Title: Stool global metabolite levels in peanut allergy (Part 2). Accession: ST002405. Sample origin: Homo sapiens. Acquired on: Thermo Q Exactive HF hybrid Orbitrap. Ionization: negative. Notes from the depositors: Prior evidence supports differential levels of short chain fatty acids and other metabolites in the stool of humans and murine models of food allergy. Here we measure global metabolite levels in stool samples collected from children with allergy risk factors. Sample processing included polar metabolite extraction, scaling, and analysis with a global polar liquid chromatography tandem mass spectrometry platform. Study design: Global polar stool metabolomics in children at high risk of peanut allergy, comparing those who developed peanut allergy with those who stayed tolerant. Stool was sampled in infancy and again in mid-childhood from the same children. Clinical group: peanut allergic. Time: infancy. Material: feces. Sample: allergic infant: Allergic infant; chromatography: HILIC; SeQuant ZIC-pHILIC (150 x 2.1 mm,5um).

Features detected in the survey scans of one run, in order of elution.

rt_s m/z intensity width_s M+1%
210 405.1213 6.7e5 14 -
210 443.2105 6.6e5 12 26
210 192.0622 5.2e5 10 -
210 316.1584 4.7e5 10 -
210 481.3162 4.0e5 14 25
212 405.2649 2.7e8 10 27
212 254.0722 1.7e7 10 2
212 182.0453 9.1e6 10 5
212 129.0548 6.2e6 8 7
212 261.1418 6.0e6 8 19
212 199.0880 2.2e6 8 20
212 112.9623 2.0e6 6 -
212 254.5737 2.0e6 12 -
212 813.5506 1.9e6 8 50
212 255.1600 1.8e6 8 20
212 115.0754 1.5e6 10 -
212 260.1342 1.1e6 8 33
212 220.1388 9.5e5 8 25
212 255.0700 8.4e5 12 -
212 192.0802 8.3e5 6 -
212 272.1356 8.3e5 12 31
212 345.1646 7.6e5 10 36
212 299.1219 7.0e5 8 -
212 465.3218 6.7e5 21 42
212 523.2902 6.6e5 6 -
212 271.1281 6.6e5 14 -
212 451.2700 6.6e5 10 -
212 246.1547 6.5e5 10 25
212 627.3737 5.7e5 10 -
212 268.1676 5.6e5 14 54
212 237.0967 5.6e5 8 -
212 232.1392 5.2e5 8 -
212 215.0646 5.2e5 8 -
212 212.5938 5.0e5 10 -
212 251.1120 4.9e5 6 -
212 207.0675 4.9e5 8 -
212 233.1470 4.8e5 14 30
212 249.6123 4.6e5 17 -
212 163.0395 4.6e5 10 -
212 467.1569 4.4e5 10 28
212 511.3271 4.0e5 10 -
212 301.1191 3.9e5 12 -
214 407.2802 7.0e7 8 22
214 232.0592 2.0e7 8 18
214 242.1069 1.7e7 10 23
214 174.9853 7.2e6 10 -
214 322.1784 6.8e6 8 33
214 241.0989 4.0e6 10 21
214 113.0062 3.3e6 8 -
214 185.1290 2.7e6 15 7
214 421.2597 2.6e6 31 26
214 447.2054 1.8e6 10 30
214 221.0833 1.5e6 8 16
214 231.5875 1.3e6 8 -
214 288.1274 1.3e6 8 -
214 226.9783 1.2e6 8 -
214 196.4050 1.1e6 8 -
214 233.0569 8.8e5 12 32
214 290.1433 8.0e5 8 -
214 271.6251 7.9e5 8 37
214 206.0818 6.2e5 6 -
214 295.1115 6.1e5 10 35
214 485.2211 6.1e5 12 -
214 145.0593 6.1e5 8 -
214 815.5675 6.0e5 8 -
214 229.1553 5.6e5 8 -
214 207.0855 5.4e5 6 -
214 317.1139 5.1e5 12 -
214 307.1388 5.0e5 8 -
214 399.1844 4.8e5 8 -
214 270.6175 4.5e5 8 -
214 252.0565 4.0e5 10 -
216 112.9845 2.5e8 12 2
216 68.9946 7.4e6 10 -
216 268.1314 4.1e5 11 -
218 112.9630 2.8e6 13 -
218 222.0911 2.6e6 20 19
218 269.1395 5.3e5 20 37
218 520.2300 5.0e5 15 32
218 311.6658 4.7e5 18 30
222 116.0495 1.6e6 11 5
222 146.0240 9.4e5 15 -
222 144.0447 5.9e5 14 -
224 131.0704 8.4e6 30 -
229 165.0551 1.2e6 24 7
230 121.0285 1.9e6 13 4
230 127.0756 9.0e5 26 -
232 150.0011 2.9e6 13 3
234 171.1132 2.1e6 23 4
234 159.0293 5.1e5 25 5
235 261.0620 2.0e6 47 -
237 165.9783 3.2e6 13 3
237 252.1353 3.9e5 31 11
240 91.0210 3.3e6 149 -
243 101.0412 4.4e5 13 -
245 101.0778 4.2e5 15 -
247 115.0391 6.4e5 25 -
252 135.0442 3.3e6 36 -
252 101.0414 5.9e5 11 6
255 113.0346 2.4e6 16 1
258 91.0542 2.2e6 36 -
258 166.0980 3.9e5 23 8
260 101.0418 5.9e5 7 -
260 106.0401 4.2e5 11 -
261 101.0783 6.6e5 7 6
263 101.0597 4.9e7 41 6
268 101.0778 6.4e5 11 -
270 138.0189 6.4e5 27 -
270 101.0414 5.6e5 8 5
271 121.0285 2.2e6 27 3
271 149.0270 2.0e6 30 -
271 178.0504 7.2e5 42 7
276 101.0781 5.9e5 10 -
276 101.0417 4.7e5 8 6
277 263.1039 4.3e6 59 10
277 188.0349 1.1e6 37 5
277 241.0830 9.2e5 24 7
284 117.0547 4.3e6 32 -
285 233.1043 4.0e6 30 7
285 158.0817 6.5e5 38 7
287 227.1035 4.2e5 44 -
294 152.0821 3.2e6 23 4
295 224.1039 2.2e6 23 7
295 423.2754 1.3e6 81 21
295 119.0163 8.9e5 25 -
295 229.0808 5.9e5 59 18
295 423.1774 5.8e5 79 -
297 100.9847 4.2e5 105 -
298 125.0347 7.4e6 23 3
304 262.0699 1.9e6 40 -
306 87.0586 4.0e5 12 -
308 243.6165 2.0e6 40 -
308 183.0658 6.0e5 27 6
311 253.1306 7.3e6 27 8
311 487.2372 6.2e5 31 -
311 262.1118 4.2e5 56 -
313 243.1148 8.1e6 56 -
315 133.0497 1.7e6 23 3
318 87.0441 2.8e7 28 5
318 232.1188 4.5e5 41 9
318 180.0331 4.1e5 25 -
319 87.0589 3.9e5 24 -
324 147.0656 7.9e5 39 -
325 210.0881 3.7e6 23 6
325 178.0464 1.9e6 30 -
329 391.1122 1.7e6 23 -
329 238.0719 1.3e6 21 6
329 258.0479 4.9e5 26 7
330 122.0237 8.1e6 26 -
335 213.0877 1.2e6 29 7
335 197.0675 7.2e5 21 -
335 311.6658 4.9e5 21 -
335 196.0553 4.7e5 26 -
336 204.0662 3.2e6 20 -
339 166.0173 2.0e6 19 3
340 195.0519 9.5e6 30 -
340 362.0774 5.2e5 18 10
342 188.0923 1.3e6 31 -
344 239.0487 1.0e6 25 18
344 421.1475 6.5e5 19 23
345 225.0879 4.1e7 39 11
345 289.0930 2.1e7 41 10
347 173.0449 6.4e6 17 4
347 515.1884 6.4e5 28 27
347 486.2456 5.8e5 57 25
347 164.9856 5.4e5 15 -
347 161.0822 4.5e5 12 -
350 161.0448 4.3e7 27 5
350 111.0189 1.7e7 18 2
350 265.0566 4.5e6 27 -
350 207.0870 1.8e6 36 7
350 287.0772 9.2e5 52 -
350 159.0293 5.3e5 20 -
352 103.0392 5.1e5 20 -
352 161.0809 4.4e5 6 -
355 161.0082 4.7e5 16 -
356 165.0411 1.9e6 16 5
356 99.0441 1.4e6 21 -
356 208.0754 7.8e5 26 -
356 451.1833 6.6e5 26 21
356 117.0548 5.9e5 19 -
356 240.0565 5.4e5 24 25
356 103.0390 5.3e5 21 -
356 263.0775 4.8e5 24 -
356 234.0979 4.8e5 21 10
360 186.0767 6.7e5 26 9
360 143.0343 5.8e5 21 -
361 211.0721 3.5e6 26 7
361 158.0817 1.1e6 26 7
361 206.0455 1.1e6 23 8
361 87.0076 9.7e5 28 -
361 188.0348 8.7e5 19 -
361 214.1081 6.7e5 29 11
361 184.0610 4.6e5 26 6
363 215.0558 1.6e6 28 -
366 186.0404 5.2e5 13 -
368 73.0173 6.0e5 8 -
371 73.0168 1.1e6 6 -
373 73.0284 1.1e8 8 -
373 255.0985 6.1e5 20 -
375 195.0328 1.2e6 20 -
375 230.0885 1.2e6 33 23
376 73.0170 1.9e6 5 4
376 73.0392 1.3e6 8 -
378 73.0397 2.3e6 6 4
379 155.0454 4.4e6 18 3
381 73.0284 1.4e8 15 4
381 218.1031 3.9e7 25 8
381 156.0659 2.2e6 38 -
381 437.2137 1.3e6 17 19
381 281.0989 1.0e6 23 10
381 270.1094 4.9e5 22 14
383 163.0605 1.7e6 20 4
383 444.1984 8.5e5 28 23
383 188.0558 5.0e5 20 -
383 174.0554 4.9e5 17 -
386 73.0171 1.8e6 10 4
386 315.1449 1.7e6 18 16
386 326.1243 9.9e5 28 15
386 283.1185 6.7e5 18 12
388 174.0766 2.0e6 18 5
388 134.0464 1.6e6 16 4
391 147.0655 1.9e6 17 4
391 143.0388 8.0e5 15 -
393 431.2217 7.2e5 32 25
393 301.1655 7.2e5 20 -
393 210.1256 3.9e5 27 -
395 133.0497 5.2e6 25 -
395 73.0169 4.1e5 12 -
396 143.0705 8.9e7 20 8
396 406.0965 1.1e6 20 20
396 251.0784 1.1e6 17 9
398 181.0501 8.6e5 17 6
398 145.0498 6.6e5 12 -
400 169.0613 1.4e6 17 6
400 143.1017 9.1e5 9 6
400 238.0718 5.7e5 14 11
401 164.0571 4.5e6 19 3
401 439.1721 1.3e6 22 18
401 191.0192 1.2e6 14 4
401 326.1356 9.0e5 30 -
401 144.0660 8.2e5 19 5
401 175.0607 7.0e5 17 6
401 175.0242 4.0e5 14 -
403 201.0400 9.3e5 17 7
410 103.0390 3.7e6 20 1
410 234.0982 3.3e6 18 5
410 291.1525 6.8e5 35 -
413 194.9965 3.6e6 15 3
416 292.1404 3.3e6 26 8
416 195.0328 1.1e6 16 4
418 160.0610 9.9e5 21 4
420 163.0241 3.1e6 19 3
420 405.2065 6.0e5 23 17
421 164.0709 5.6e6 18 -
421 174.0984 9.4e5 16 -
426 161.0448 1.5e7 21 5
426 165.0761 1.5e6 20 5
428 143.0342 3.1e6 20 4
428 188.0923 5.1e5 24 -
429 135.0303 5.9e6 17 2
429 172.0609 8.8e5 20 6
429 84.0080 4.9e5 55 -
432 89.0233 5.7e6 28 1
432 339.0931 8.8e5 20 9
432 135.0655 4.7e5 18 -
437 151.0392 5.8e6 20 5
437 91.0389 1.3e6 17 -
437 107.0492 1.0e6 17 -
437 251.0771 9.9e5 17 6
437 125.0461 5.7e5 11 -
437 141.0186 3.9e5 16 5
439 100.9846 5.1e5 60 -
440 290.1245 4.2e5 23 13
440 229.0826 3.9e5 17 8
442 305.0879 1.8e6 35 9
443 112.9847 3.9e5 78 -
448 219.0771 6.3e5 19 9
450 180.0522 2.9e6 18 -
450 180.9914 4.4e5 13 7
451 181.0361 4.2e7 19 6
451 363.0808 5.4e6 22 -
452 244.0322 4.4e6 14 4
454 123.9878 4.1e5 14 -
456 128.0082 2.1e6 7 -
456 279.0845 1.7e6 16 11
456 128.0600 1.4e6 8 -
456 364.0841 4.2e5 24 20
456 196.0720 4.1e5 18 -
458 130.0862 1.0e7 18 5
458 407.1316 4.7e5 18 19
459 310.0791 1.4e6 12 13
459 191.0303 8.7e5 12 -
461 354.1306 7.7e5 12 17
461 337.0534 4.2e5 10 -
462 128.0086 6.2e6 10 6
462 128.0611 5.4e6 7 6
462 322.1141 1.4e6 13 13
462 129.0315 1.1e6 15 -
462 244.0936 8.2e5 25 -
462 212.0172 4.8e5 21 -
464 128.0343 5.8e8 15 6
464 257.0778 2.1e7 10 7
464 279.0595 1.5e6 13 9
464 155.0091 1.4e6 10 -
464 127.6910 6.9e5 10 -
464 128.3789 6.6e5 10 -
464 276.1085 5.3e5 10 -
466 128.0864 4.9e5 13 -
466 227.9601 4.8e5 7 -
466 133.0497 4.6e5 24 -
466 466.2041 4.5e5 15 11
466 268.0934 4.2e5 12 -
468 128.0605 6.9e6 10 6
468 150.0164 9.6e5 21 -
468 265.0942 3.9e5 15 15
469 139.0504 4.5e6 13 3
469 245.0776 2.6e6 15 7
469 207.0505 1.2e6 17 11
469 292.1034 5.0e5 13 -
469 149.0448 4.9e5 13 -
469 103.0390 4.8e5 17 -
471 297.1090 6.4e5 15 -
472 199.0718 4.7e5 17 -
474 163.0224 1.1e6 8 7
474 175.0242 4.9e5 17 -
476 204.0872 1.4e6 14 6
476 163.0979 1.3e6 10 7
476 251.1119 5.0e5 19 -
477 335.1154 1.8e6 14 12
477 128.0090 7.2e5 12 -
479 163.0605 1.2e8 19 7
479 185.0563 6.1e5 14 -
481 327.1298 5.8e6 12 8
481 278.1245 1.8e6 16 7
481 163.0986 1.3e6 9 7
481 187.0718 1.1e6 14 6
481 137.1037 8.4e5 17 -
483 171.0517 2.0e6 15 3
483 144.0295 1.3e6 15 5
483 264.0876 6.4e5 15 -
483 384.1513 3.9e5 17 18
485 193.0712 2.1e6 20 6
485 163.0979 1.0e6 7 -
485 163.0227 1.0e6 15 -
486 165.0760 2.1e6 19 4
486 241.1080 1.7e6 17 9
488 163.0240 4.3e5 6 -
491 266.0893 3.9e5 38 9
493 265.0567 6.7e6 17 6
493 148.0430 3.0e6 16 2
493 119.0340 2.7e6 13 1
493 159.0769 1.6e6 16 3
493 188.9926 4.9e5 11 9
494 189.0400 5.0e7 16 8
494 379.0882 6.5e5 11 14
494 154.0570 5.8e5 13 -
496 203.0822 2.5e6 16 -
496 188.9937 4.9e5 16 9
498 189.0875 4.7e5 18 -
499 175.0608 4.8e5 14 6
501 185.0216 5.6e6 16 2
504 179.0556 1.3e7 17 5
505 155.0455 2.0e7 16 6
505 215.0671 2.7e6 16 5
505 276.1089 1.5e6 12 8
507 244.0937 6.4e5 17 7
509 161.0085 2.1e6 14 2
512 159.0656 1.2e6 14 -
513 75.0077 1.4e6 14 -
513 101.0234 4.5e5 42 -
515 209.0663 4.6e5 14 5
515 207.0505 4.0e5 15 -
516 219.0772 4.2e5 18 -
518 151.0254 1.6e7 17 4
518 188.0672 6.6e6 15 4
518 222.0982 6.2e6 17 5
518 149.0448 5.9e6 20 3
518 145.0611 3.8e6 14 2
518 189.0763 6.8e5 15 6
519 305.0881 2.5e6 19 7
519 229.0828 8.6e5 14 6
519 179.0207 5.3e5 12 -
519 285.0939 4.9e5 17 -
519 223.0720 4.8e5 15 18
524 181.0363 7.5e5 14 -
524 171.0407 4.4e5 15 5
525 191.0193 7.8e5 16 4
527 193.0714 7.4e5 16 5
529 112.9847 4.4e5 102 -
529 216.0874 4.0e5 34 -
530 175.0718 1.9e6 14 4
530 185.0564 7.0e5 14 6
532 197.0122 2.9e6 16 3
532 100.9846 6.7e5 93 -
534 150.0416 5.0e5 14 -
535 177.0399 6.3e6 31 4
535 187.0357 4.4e5 12 6
538 163.0605 1.1e7 19 4
538 217.1078 3.9e5 13 8
